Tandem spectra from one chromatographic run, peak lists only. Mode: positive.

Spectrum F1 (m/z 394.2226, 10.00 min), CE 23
质荷比	相对强度
64.0145	998
107.8564	999
267.7086	846

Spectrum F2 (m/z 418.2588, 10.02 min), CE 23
质荷比	相对强度
56.9474	883
64.9611	895
116.9100	801
189.9551	875
205.1754	831
207.0660	944
212.7688	874
226.7414	814
293.8333	959
384.0623	744
418.2553	999

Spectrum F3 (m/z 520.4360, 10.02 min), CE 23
质荷比	相对强度
99.9887	861
117.8583	872
126.1661	892
245.1838	839
245.2251	784
279.7425	885
300.0611	999
371.9383	891
471.7592	888

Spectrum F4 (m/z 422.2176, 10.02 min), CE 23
质荷比	相对强度
61.9332	843
151.1317	731
198.1276	887
216.0985	849
271.2016	860
363.7912	999

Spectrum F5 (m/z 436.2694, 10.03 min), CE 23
质荷比	相对强度
76.0941	918
119.1105	972
144.8539	999
375.2241	843

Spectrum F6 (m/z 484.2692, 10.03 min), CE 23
质荷比	相对强度
56.0486	75
63.0616	74
89.0598	98
91.8901	77
95.0768	84
95.9337	69
107.9668	90
109.9279	69
133.0857	92
165.1262	70
210.0084	65
327.2006	99
399.1778	149
421.8690	80
455.9920	106
467.3567	144
484.2747	999

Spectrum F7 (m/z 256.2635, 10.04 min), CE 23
质荷比	相对强度
256.2632	999

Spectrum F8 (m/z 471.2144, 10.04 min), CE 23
质荷比	相对强度
88.9202	40
91.9994	50
98.0721	49
102.1387	57
181.9648	50
207.7812	52
223.9252	43
245.8652	44
278.7907	41
405.3211	57
413.0489	50
471.2137	999

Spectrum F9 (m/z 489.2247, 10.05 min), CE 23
质荷比	相对强度
91.0759	13
186.1911	15
369.0396	16
377.1877	40
418.9965	18
433.2524	34
489.2253	999

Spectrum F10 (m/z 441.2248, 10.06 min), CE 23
质荷比	相对强度
136.1426	9
138.9509	10
154.1054	7
198.9388	8
339.4177	8
351.3071	9
441.2243	999

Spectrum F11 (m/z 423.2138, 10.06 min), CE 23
质荷比	相对强度
89.0597	21
153.0040	14
246.2286	15
394.4768	14
417.3651	16
423.2139	999

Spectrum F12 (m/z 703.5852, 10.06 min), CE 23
质荷比	相对强度
184.0730	39
239.9465	24
479.7636	23
703.5845	999

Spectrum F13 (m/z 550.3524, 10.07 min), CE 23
质荷比	相对强度
60.0455	936
61.0525	924
158.1242	999
259.7312	866
316.7216	884
501.2742	947

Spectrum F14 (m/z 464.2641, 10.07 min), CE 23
质荷比	相对强度
109.9549	836
115.8509	837
163.0169	964
166.8800	843
303.7418	999
336.8711	999
400.0144	920

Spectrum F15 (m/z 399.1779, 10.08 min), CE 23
质荷比	相对强度
51.9279	5
116.1069	11
134.1174	18
380.3522	7
381.3560	7
399.1777	999

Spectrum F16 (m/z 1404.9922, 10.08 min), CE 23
质荷比	相对强度
234.1891	339
474.0930	269
561.4883	999
575.5016	733
751.9901	264
936.5670	273
1055.0035	312

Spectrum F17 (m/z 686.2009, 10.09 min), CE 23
质荷比	相对强度
73.0466	77
221.0847	190
225.0438	73
239.0957	86
279.1285	51
299.0627	79
342.0173	64
355.0694	312
356.0704	169
357.0678	332
357.0940	59
359.0291	251
360.0285	118
361.0265	203
418.1896	55
425.0341	50
429.0885	442
430.0890	391
431.0869	999
523.9352	50
542.2809	58
686.2025	182

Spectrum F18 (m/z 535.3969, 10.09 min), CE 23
质荷比	相对强度
206.2365	18
263.0652	15
279.2420	16
281.0505	25
299.0616	49
396.7631	17
535.3963	999

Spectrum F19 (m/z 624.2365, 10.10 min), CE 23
质荷比	相对强度
146.8639	812
197.0668	962
265.9725	837
295.1036	999
476.4836	783

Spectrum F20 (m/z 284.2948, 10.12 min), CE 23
质荷比	相对强度
284.2946	999

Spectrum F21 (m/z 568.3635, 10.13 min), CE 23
质荷比	相对强度
91.0567	999
127.0135	927
137.9587	987
212.0403	833
523.3530	940
525.2165	916

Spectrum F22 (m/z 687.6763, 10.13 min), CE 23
质荷比	相对强度
89.0594	158
172.1541	116
220.8297	138
221.0853	137
316.8024	111
321.3157	168
327.9861	137
338.3419	999
350.3419	332
356.0711	191
357.0660	284
358.0686	230
361.0268	222
362.0257	146
430.0889	320
431.0853	658
432.0855	653
433.0865	212
456.5506	123
687.6779	777

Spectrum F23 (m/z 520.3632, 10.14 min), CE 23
质荷比	相对强度
104.0332	781
104.1205	879
123.9248	885
298.9224	858
373.9554	999
379.7469	816
411.0636	720
518.3121	833

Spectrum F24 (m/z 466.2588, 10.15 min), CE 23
质荷比	相对强度
63.9248	999
122.1567	976
122.1635	997
135.1140	928

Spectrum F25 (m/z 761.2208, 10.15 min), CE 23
质荷比	相对强度
102.0823	51
184.0732	999
185.0773	99
221.0843	64
241.9051	51
299.0627	128
300.0614	91
301.0599	110
356.0694	61
362.0311	54
416.0375	57
417.0338	61
430.0864	82
431.0877	72
432.0874	72
453.7745	48
506.1057	128
638.6598	54
641.1057	54
745.6793	49

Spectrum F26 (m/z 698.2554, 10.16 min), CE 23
质荷比	相对强度
102.1278	439
159.0317	126
167.0557	136
168.9236	132
200.1095	134
203.2233	116
221.0856	131
225.0430	190
239.0948	269
245.0338	119
268.1874	141
369.1214	412
397.3315	443
425.3630	282
437.7421	135
453.3927	306
481.4243	511
509.4566	999
537.4872	625

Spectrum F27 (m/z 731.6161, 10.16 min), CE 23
质荷比	相对强度
84.0294	8
114.9407	9
136.9993	7
175.1377	7
183.8958	9
184.0730	21
270.2688	8
424.9349	7
636.3652	8
641.0509	10
731.6155	999

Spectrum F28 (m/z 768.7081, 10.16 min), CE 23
质荷比	相对强度
88.1121	759
99.9473	456
102.1278	999
184.0732	599
212.7860	511
214.1713	487
370.3672	443
416.6747	454
473.5744	473
548.6756	482

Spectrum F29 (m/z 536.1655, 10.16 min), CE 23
质荷比	相对强度
57.9869	186
61.0822	197
139.8608	223
147.8877	176
216.2373	182
216.9027	184
281.0506	206
299.0612	999
415.0354	219

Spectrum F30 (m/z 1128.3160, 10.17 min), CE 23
质荷比	相对强度
149.0450	175
167.0554	71
221.0841	277
222.0863	103
225.0433	203
239.0952	329
281.0520	144
282.0508	73
295.1038	115
299.0614	346
300.0637	91
341.0190	127
355.0698	999
356.0704	305
359.0290	261
360.0293	158
415.0367	165
416.0365	85
418.9947	70
429.0886	580
430.0897	333
504.1073	66

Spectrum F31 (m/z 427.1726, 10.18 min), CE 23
质荷比	相对强度
53.9405	27
72.0392	32
81.0698	40
148.0670	27
321.3595	31
427.1725	999

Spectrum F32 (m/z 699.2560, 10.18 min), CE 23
质荷比	相对强度
89.0182	124
102.1276	898
239.0949	123
295.1032	199
296.1038	190
329.9322	109
343.8111	119
397.3323	373
425.3618	340
453.3955	217
481.4251	345
509.4561	999
510.4597	231
537.4877	487
538.4907	242
579.5348	157
643.5876	148
657.5994	152

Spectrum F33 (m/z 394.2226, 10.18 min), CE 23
质荷比	相对强度
111.0635	966
148.9397	788
184.2368	923
187.1828	999
219.0065	894
225.0154	954
332.7206	922

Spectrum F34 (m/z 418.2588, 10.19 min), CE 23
质荷比	相对强度
62.9740	835
98.0281	804
220.9849	799
241.1473	826
293.7491	999
418.2594	958

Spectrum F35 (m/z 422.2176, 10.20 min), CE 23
质荷比	相对强度
70.0038	817
108.0900	966
138.1833	892
194.9677	985
316.2109	881
317.9389	999

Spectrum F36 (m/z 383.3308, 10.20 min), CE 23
质荷比	相对强度
52.9983	44
53.9310	49
114.0863	54
205.8765	52
221.7596	54
335.6730	48
383.3313	999

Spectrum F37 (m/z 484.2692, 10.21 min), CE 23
质荷比	相对强度
107.9670	79
133.0859	123
399.1779	123
456.0997	89
467.3589	174
484.2741	999

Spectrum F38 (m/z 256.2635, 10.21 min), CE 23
质荷比	相对强度
256.2632	999

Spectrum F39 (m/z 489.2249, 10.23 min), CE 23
质荷比	相对强度
78.0167	12
156.9530	14
175.0139	15
207.8143	14
377.1878	13
400.9865	18
433.2513	18
489.2251	999

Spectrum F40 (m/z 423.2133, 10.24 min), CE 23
质荷比	相对强度
89.0597	20
109.9864	18
133.0859	17
135.9805	14
257.0879	18
423.2136	999

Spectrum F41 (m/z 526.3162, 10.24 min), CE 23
质荷比	相对强度
60.7201	414
74.7039	471
86.2470	447
126.7996	418
229.6325	467
272.4135	458
327.2018	999
403.1931	460
441.2244	697

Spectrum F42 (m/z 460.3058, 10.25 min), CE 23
质荷比	相对强度
74.7261	868
83.0822	999
106.4475	873
425.8038	904

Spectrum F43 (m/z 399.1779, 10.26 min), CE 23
质荷比	相对强度
57.0699	5
116.1070	10
134.1176	11
380.3519	8
381.3549	8
393.2124	5
399.1778	999

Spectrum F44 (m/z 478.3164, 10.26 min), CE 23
质荷比	相对强度
72.6091	869
199.2282	999
277.0278	954

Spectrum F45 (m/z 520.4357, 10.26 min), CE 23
质荷比	相对强度
57.3154	934
57.4334	874
86.3698	771
96.2096	999
103.6714	993
117.9757	842
232.6404	852
238.7864	897
423.2151	902

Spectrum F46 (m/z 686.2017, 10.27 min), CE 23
质荷比	相对强度
192.1355	57
210.9764	53
217.9111	54
221.0844	194
225.0429	103
239.0952	136
241.0920	67
301.0857	53
309.0099	61
341.0179	80
342.0219	77
355.0695	346
356.0703	118
357.0672	281
359.0290	270
360.0302	155
361.0262	291
429.0890	522
430.0886	427
431.0864	999
644.5877	65
686.2025	126

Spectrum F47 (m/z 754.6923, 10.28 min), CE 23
质荷比	相对强度
102.1277	999
125.9390	129
184.0737	363
663.9966	128

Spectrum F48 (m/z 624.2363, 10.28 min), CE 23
质荷比	相对强度
182.1205	765
239.0951	999
270.0587	722
295.1029	884
302.7639	787
321.9322	722
346.0011	899
357.7604	829
384.3183	775

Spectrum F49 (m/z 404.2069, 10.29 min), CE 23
质荷比	相对强度
93.0577	907
118.0699	922
126.1312	929
174.1426	999
267.0000	885
334.3922	971

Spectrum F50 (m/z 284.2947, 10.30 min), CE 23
质荷比	相对强度
284.2946	999

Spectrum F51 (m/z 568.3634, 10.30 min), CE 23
质荷比	相对强度
68.6036	568
92.4378	539
93.5001	463
202.0656	999
224.8533	514
357.6415	540

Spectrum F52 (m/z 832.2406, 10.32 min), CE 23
质荷比	相对强度
135.8963	61
138.8203	58
149.0452	60
184.0736	157
213.7745	53
221.0845	90
239.0956	175
249.0352	62
281.0516	106
299.0619	232
355.0700	999
355.0959	74
359.0294	68
415.0373	103
429.0894	181
503.1076	127
647.7703	65
654.0521	61

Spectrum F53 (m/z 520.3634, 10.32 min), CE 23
质荷比	相对强度
85.9440	889
109.0790	980
290.2259	922
472.2583	999

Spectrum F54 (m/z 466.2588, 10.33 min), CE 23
质荷比	相对强度
84.9273	977
258.0719	999
406.2199	972

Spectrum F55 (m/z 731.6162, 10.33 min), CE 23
质荷比	相对强度
184.0732	10
337.6709	5
484.4760	5
731.6155	999

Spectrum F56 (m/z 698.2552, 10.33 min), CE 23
质荷比	相对强度
102.1276	758
169.8238	190
221.0844	252
239.0952	338
295.1031	240
333.3841	172
369.1221	453
397.3312	441
425.3627	229
453.3920	185
481.4240	277
509.4566	999
537.4866	695
629.1066	218

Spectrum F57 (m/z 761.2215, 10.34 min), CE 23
质荷比	相对强度
83.0637	51
139.1422	52
176.9195	57
184.0734	999
185.0776	62
198.0716	60
261.1334	55
281.0518	70
299.0624	95
300.0622	119
301.0605	156
356.0715	61
359.0290	66
404.0254	52
413.3496	50
418.0364	59
431.0886	68
505.1053	115
506.1054	115
522.2225	57
608.2642	58
724.5484	61

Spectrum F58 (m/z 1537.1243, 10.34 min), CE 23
质荷比	相对强度
156.2380	744
171.2052	771
223.5173	849
272.1868	833
282.1679	989
334.9239	999
925.5309	908
1003.4436	875
1120.2505	803
1247.5398	908
1338.3748	913

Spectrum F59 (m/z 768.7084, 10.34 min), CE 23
质荷比	相对强度
102.1280	516
160.0248	475
184.0739	999
272.2358	477
290.8196	490
297.9783	558

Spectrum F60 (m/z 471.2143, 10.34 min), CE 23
质荷比	相对强度
142.0149	51
237.1347	72
399.4810	47
405.3222	65
407.7508	50
451.5109	61
464.4281	49
471.2138	999

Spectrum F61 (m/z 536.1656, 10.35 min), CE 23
质荷比	相对强度
66.8871	150
102.8896	188
140.0296	203
281.0519	189
299.0618	999
317.3782	163
415.0354	210
436.8262	203
503.1097	332
509.9172	170

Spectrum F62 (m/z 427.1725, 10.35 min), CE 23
质荷比	相对强度
53.0313	29
88.0067	29
106.8891	25
123.0135	24
155.1430	34
236.7331	25
325.9413	34
427.1726	999

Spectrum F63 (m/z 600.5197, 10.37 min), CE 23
质荷比	相对强度
73.9888	803
76.4231	884
99.8898	962
103.6994	737
109.7060	816
168.6446	749
176.2992	999
188.4609	756
594.9332	861

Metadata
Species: Homo sapiens
Acquired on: Thermo Orbitrap Exploris 240
Run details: treatment: mock infection; strain: HFF-hTERT fibroblasts; time: 72 hours post infection; material: cultured fibroblast cells; sample source: Primary human fibroblast cells (HFF)
Study: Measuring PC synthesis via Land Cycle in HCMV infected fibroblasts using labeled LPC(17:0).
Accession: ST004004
